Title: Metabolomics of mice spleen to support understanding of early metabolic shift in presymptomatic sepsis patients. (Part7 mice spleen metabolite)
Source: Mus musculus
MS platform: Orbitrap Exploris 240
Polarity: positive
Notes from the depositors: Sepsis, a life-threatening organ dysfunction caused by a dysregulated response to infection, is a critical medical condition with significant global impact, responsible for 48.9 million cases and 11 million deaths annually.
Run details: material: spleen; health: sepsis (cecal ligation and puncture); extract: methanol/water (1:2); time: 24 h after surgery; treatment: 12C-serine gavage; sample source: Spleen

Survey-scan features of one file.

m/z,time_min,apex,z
431.215,5.23,2.8e5,2
272.124,5.23,2.8e5,-
211.105,5.24,1.7e6,-
357.250,5.24,6.6e5,1
345.250,5.24,5.8e5,-
478.251,5.24,4.1e5,-
513.964,5.24,4.0e5,3
389.251,5.24,3.8e5,1
289.048,5.24,3.3e5,-
377.240,5.25,2.5e6,-
365.218,5.25,1.2e6,-
375.260,5.25,9.8e5,-
429.188,5.25,6.0e5,-
385.238,5.25,5.7e5,-
354.214,5.25,5.4e5,-
177.102,5.26,2.6e6,1
335.151,5.26,2.4e6,2
290.086,5.26,2.4e6,1
535.201,5.26,2.4e6,-
302.182,5.26,1.6e6,-
486.230,5.26,1.3e6,-
557.183,5.26,1.3e6,-
324.192,5.26,1.3e6,1
669.295,5.26,9.3e5,1
153.054,5.26,6.6e5,-
395.229,5.26,6.2e5,1
306.060,5.26,5.7e5,-
345.213,5.26,5.6e5,-
153.041,5.26,5.5e5,-
451.229,5.26,4.5e5,-
629.325,5.26,4.1e5,-
135.030,5.26,4.0e5,-
239.648,5.26,3.7e5,-
511.957,5.26,3.1e5,-
368.029,5.26,2.9e5,-
260.160,5.27,1.8e6,-
283.129,5.27,1.7e6,1
120.065,5.27,1.6e6,-
241.116,5.27,1.2e6,-
447.269,5.27,9.5e5,2
288.155,5.27,8.4e5,-
201.123,5.27,7.6e5,-
709.622,5.27,6.8e5,-
709.822,5.27,5.8e5,-
215.660,5.27,4.6e5,-
430.314,5.27,4.5e5,-
171.113,5.27,4.5e5,-
710.023,5.27,4.4e5,-
709.421,5.27,4.2e5,1
591.686,5.27,3.4e5,-
591.520,5.27,3.3e5,2
357.213,5.27,3.2e5,-
364.742,5.28,2.0e6,2
327.190,5.28,5.2e5,-
279.690,5.28,3.9e5,-
571.320,5.28,3.2e5,-
237.090,5.28,3.1e5,-
260.197,5.30,1.8e6,-
333.192,5.30,1.4e6,1
359.240,5.30,9.7e5,1
389.209,5.30,3.7e5,-
449.759,5.30,3.1e5,2
373.701,5.31,2.4e6,2
229.663,5.31,8.5e5,-
346.197,5.31,7.9e5,-
661.316,5.31,6.9e5,-
469.965,5.31,6.1e5,3
235.111,5.31,5.4e5,-
387.272,5.31,4.6e5,-
704.443,5.31,3.4e5,-
320.175,5.32,2.1e6,-
118.086,5.32,1.1e6,-
367.884,5.32,9.1e5,3
133.105,5.32,8.7e5,-
331.234,5.32,7.7e5,-
414.271,5.32,5.3e5,-
483.286,5.32,5.1e5,2
218.152,5.32,5.1e5,-
361.245,5.32,4.9e5,-
73.084,5.32,4.7e5,-
317.079,5.32,4.0e5,-
199.144,5.32,3.4e5,-
402.246,5.32,3.0e5,-
724.030,5.33,2.6e6,-
723.829,5.33,2.5e6,1
239.137,5.33,2.2e6,-
724.230,5.33,1.6e6,-
723.629,5.33,1.1e6,1
455.284,5.33,8.4e5,-
749.634,5.33,8.3e5,-
749.434,5.33,6.7e5,-
603.526,5.33,6.4e5,-
904.535,5.33,5.7e5,2
375.239,5.33,5.5e5,-
936.539,5.33,3.7e5,2
750.035,5.33,3.6e5,-
509.487,5.33,3.1e5,-
904.282,5.33,3.0e5,1
936.791,5.33,2.9e5,-
116.071,5.34,1.8e6,-
375.188,5.34,1.5e6,-
388.256,5.34,1.3e6,-
724.431,5.34,1.0e6,-
153.041,5.34,1.0e6,-
539.327,5.34,9.8e5,3
192.138,5.34,8.7e5,1
518.265,5.34,8.4e5,2
462.785,5.34,7.4e5,2
594.851,5.34,7.1e5,3
904.785,5.34,7.1e5,-
713.820,5.34,7.0e5,-
543.999,5.34,6.8e5,3
603.358,5.34,6.8e5,3
274.140,5.34,6.7e5,-
397.220,5.34,6.5e5,-
749.835,5.34,6.1e5,-
347.192,5.34,4.7e5,-
714.021,5.34,4.7e5,-
713.419,5.34,4.6e5,-
430.278,5.34,4.5e5,-
397.169,5.34,3.9e5,-
617.360,5.34,3.9e5,-
740.431,5.34,3.8e5,-
161.092,5.34,3.6e5,-
317.182,5.34,3.6e5,-
740.632,5.34,3.5e5,-
749.234,5.34,3.4e5,1
193.131,5.34,3.2e5,-
509.688,5.34,3.2e5,-
617.194,5.34,3.1e5,-
603.192,5.34,3.0e5,-
891.773,5.34,3.0e5,-
352.148,5.34,2.9e5,-
359.229,5.35,2.0e6,-
350.219,5.35,1.4e6,1
776.461,5.35,1.4e6,2
292.169,5.35,1.2e6,-
297.108,5.35,9.7e5,-
363.753,5.35,9.1e5,2
389.251,5.35,9.1e5,-
311.124,5.35,8.3e5,-
373.256,5.35,7.3e5,-
713.620,5.35,6.0e5,-
293.113,5.35,5.3e5,-
391.182,5.35,4.8e5,-
501.267,5.35,4.5e5,-
391.237,5.35,3.7e5,-
892.024,5.35,3.3e5,2
368.073,5.35,2.9e5,-
147.076,5.35,2.9e5,-
714.221,5.35,2.9e5,-
391.712,5.36,2.5e6,2
267.643,5.36,2.0e6,2
316.127,5.36,1.8e6,-
279.134,5.36,1.6e6,-
534.278,5.36,1.5e6,1
294.689,5.36,1.3e6,-
572.324,5.36,8.6e5,3
373.281,5.36,7.8e5,-
235.658,5.36,7.8e5,-
594.685,5.36,7.4e5,3
130.086,5.36,6.5e5,-
470.309,5.36,6.1e5,-
429.495,5.36,5.6e5,-
429.746,5.36,4.5e5,-
385.256,5.36,4.3e5,-
663.218,5.36,4.0e5,-
588.372,5.36,3.3e5,-
551.993,5.36,3.3e5,-
499.239,5.37,1.2e6,-
276.181,5.37,9.5e5,-
291.119,5.37,7.8e5,-
290.171,5.37,7.2e5,-
531.176,5.37,5.6e5,-
162.076,5.37,5.1e5,-
692.215,5.37,4.3e5,-
363.689,5.37,4.1e5,-
266.092,5.37,3.8e5,-
692.015,5.37,3.7e5,-
389.238,5.37,3.3e5,-
424.939,5.37,3.2e5,-
331.234,5.38,2.1e6,1
584.801,5.38,1.1e6,2
442.277,5.38,8.9e5,1
565.761,5.38,7.7e5,2
692.417,5.38,5.1e5,-
271.182,5.38,4.3e5,2
733.628,5.38,3.4e5,1
366.214,5.39,1.5e6,-
459.256,5.39,7.1e5,-
734.030,5.39,6.7e5,-
733.829,5.39,6.5e5,-
402.271,5.39,6.1e5,-
734.230,5.39,5.1e5,-
490.786,5.41,1.4e6,2
359.265,5.41,1.3e6,-
517.262,5.41,7.8e5,-
455.262,5.41,7.5e5,2
359.241,5.41,5.1e5,-
683.876,5.41,4.2e5,2
411.224,5.42,2.0e6,2
485.359,5.42,1.4e6,1
336.711,5.42,7.9e5,2
407.229,5.42,3.2e5,-
282.142,5.43,1.9e6,-
278.117,5.43,1.5e6,-
326.146,5.43,5.7e5,-
161.092,5.43,5.0e5,-
144.065,5.43,4.3e5,-
431.712,5.43,3.8e5,-
343.198,5.43,3.7e5,-
599.328,5.43,2.9e5,2
706.623,5.44,1.3e6,-
706.423,5.44,1.3e6,1
820.232,5.44,1.2e6,2
656.587,5.44,1.2e6,-
656.387,5.44,1.2e6,-
345.250,5.44,1.1e6,1
225.087,5.44,1.1e6,-
546.987,5.44,9.9e5,3
583.284,5.44,8.7e5,-
706.824,5.44,8.4e5,-
337.080,5.44,7.4e5,-
393.250,5.44,6.9e5,-
706.223,5.44,6.5e5,1
656.788,5.44,6.1e5,-
732.227,5.44,5.8e5,-
696.414,5.44,5.6e5,-
298.115,5.44,5.2e5,-
732.026,5.44,4.9e5,-
656.186,5.44,4.8e5,1
292.145,5.44,4.7e5,-
696.213,5.44,4.7e5,-
707.025,5.44,4.5e5,-
81.033,5.44,4.4e5,-
113.000,5.44,3.8e5,-
883.027,5.44,3.7e5,-
388.255,5.44,3.7e5,-
732.428,5.44,3.6e5,-
235.111,5.44,3.5e5,-
848.983,5.44,3.4e5,-
882.776,5.44,3.3e5,2
820.482,5.45,1.7e6,-
241.118,5.45,1.3e6,-
391.201,5.45,1.2e6,-
495.286,5.45,9.9e5,2
819.980,5.45,9.6e5,1
349.659,5.45,9.3e5,-
467.259,5.45,4.7e5,-
259.129,5.45,4.5e5,-
274.091,5.45,4.4e5,-
656.988,5.45,4.4e5,-
488.733,5.45,4.1e5,2
915.033,5.45,3.5e5,-
330.526,5.45,3.4e5,-
848.733,5.45,3.1e5,-
338.171,5.46,2.6e6,1
360.701,5.46,1.5e6,-
727.832,5.46,7.0e5,-
728.033,5.46,6.4e5,-
606.862,5.46,6.2e5,-
606.695,5.46,6.1e5,3
318.202,5.46,5.7e5,-
728.233,5.46,5.4e5,-
727.632,5.46,4.7e5,-
393.724,5.46,4.6e5,2
359.229,5.46,4.1e5,-
453.246,5.46,3.6e5,-
606.528,5.46,3.4e5,2
120.081,5.46,3.2e5,-
263.139,5.46,3.2e5,-
909.790,5.46,3.0e5,-
493.644,5.47,2.1e6,3
465.293,5.47,1.7e6,2
288.203,5.47,1.1e6,-
620.011,5.47,6.6e5,3
512.651,5.47,4.8e5,3
303.095,5.47,3.8e5,-
739.963,5.47,3.7e5,2
148.060,5.47,2.9e5,-
386.186,5.47,2.9e5,-
340.198,5.48,7.9e5,-
716.623,5.48,4.9e5,-
716.423,5.48,4.1e5,-
369.545,5.48,3.9e5,-
444.318,5.48,3.3e5,-
553.814,5.48,3.2e5,2
716.824,5.48,2.9e5,-
401.287,5.49,6.5e5,-
418.266,5.51,2.4e6,1
320.175,5.51,2.3e6,1
310.140,5.51,1.4e6,-
775.068,5.51,1.2e6,3
199.144,5.51,1.1e6,-
472.949,5.51,9.9e5,3
310.174,5.51,9.4e5,-
389.690,5.51,8.0e5,2
581.803,5.51,7.7e5,-
708.920,5.51,7.5e5,2
252.159,5.51,5.9e5,-
567.678,5.51,5.8e5,3
373.706,5.51,5.7e5,-
581.553,5.51,5.2e5,2
355.198,5.51,5.1e5,-
497.526,5.51,4.6e5,-
662.697,5.51,4.3e5,3
593.354,5.51,4.0e5,-
748.643,5.51,3.8e5,-
332.122,5.51,3.3e5,-
746.401,5.51,3.1e5,-
825.480,5.51,3.0e5,-
219.134,5.52,2.7e6,1
402.271,5.52,1.4e6,-
196.118,5.52,1.1e6,-
748.042,5.52,8.2e5,-
935.051,5.52,6.3e5,-
748.243,5.52,6.2e5,-
354.115,5.52,5.8e5,-
387.272,5.52,5.7e5,-
640.378,5.52,5.2e5,-
497.794,5.52,5.2e5,2
303.166,5.52,5.0e5,-
357.250,5.52,4.8e5,-
788.208,5.52,4.6e5,2
934.800,5.52,4.5e5,2
434.280,5.52,4.3e5,2
325.148,5.52,4.2e5,-
690.884,5.52,3.9e5,2
644.303,5.52,3.6e5,-
290.171,5.52,3.4e5,-
571.001,5.52,3.4e5,3
497.274,5.52,3.4e5,-
778.373,5.52,3.1e5,-
747.841,5.52,3.1e5,1
530.954,5.52,2.9e5,3
261.144,5.52,2.9e5,-
825.229,5.52,2.8e5,2
485.188,5.53,2.2e6,1
81.033,5.53,1.3e6,-
157.110,5.53,1.2e6,-
281.053,5.53,9.9e5,-
563.005,5.53,9.5e5,3
117.055,5.53,9.1e5,-
99.044,5.53,7.6e5,-
748.443,5.53,5.6e5,-
296.194,5.53,5.2e5,-
137.087,5.53,5.2e5,-
556.346,5.53,4.9e5,-
156.104,5.53,4.7e5,-
470.146,5.53,4.5e5,-
126.118,5.53,3.5e5,-
934.548,5.53,3.2e5,1
787.957,5.53,3.2e5,2
233.113,5.53,3.2e5,-
69.034,5.53,3.1e5,-
104.053,5.54,2.5e6,-
232.154,5.54,9.5e5,-
359.240,5.54,5.7e5,-
276.155,5.54,5.6e5,-
298.137,5.54,5.4e5,-
689.347,5.54,4.2e5,-
286.176,5.54,4.0e5,-
384.722,5.54,3.6e5,-
818.416,5.54,3.5e5,-
251.106,5.55,1.7e6,-
255.132,5.55,1.2e6,-
710.626,5.55,7.4e5,-
282.142,5.55,7.0e5,-
509.314,5.55,5.9e5,3
429.731,5.55,4.2e5,-
710.426,5.55,3.6e5,-
710.825,5.55,3.6e5,-
209.102,5.55,3.2e5,-
887.780,5.55,3.0e5,-
373.281,5.56,2.4e6,1
134.081,5.56,2.0e6,-
565.675,5.56,1.9e6,3
171.113,5.56,1.2e6,-
227.139,5.56,1.1e6,-
474.304,5.56,8.2e5,-
389.251,5.56,7.4e5,-
403.230,5.56,7.2e5,-
512.775,5.56,7.1e5,2
268.127,5.56,6.2e5,-
157.097,5.56,5.9e5,-
848.008,5.56,5.3e5,2
676.386,5.56,4.9e5,3
888.030,5.56,4.1e5,-
330.166,5.56,3.1e5,-
188.068,5.57,2.5e6,-
149.060,5.57,2.4e6,-
131.049,5.57,1.5e6,-
550.163,5.57,1.4e6,-
566.654,5.57,1.4e6,3
266.011,5.57,1.2e6,-
246.145,5.57,1.0e6,-
421.256,5.57,1.0e6,-
385.085,5.57,8.4e5,-
103.054,5.57,6.3e5,-
634.336,5.57,6.1e5,2
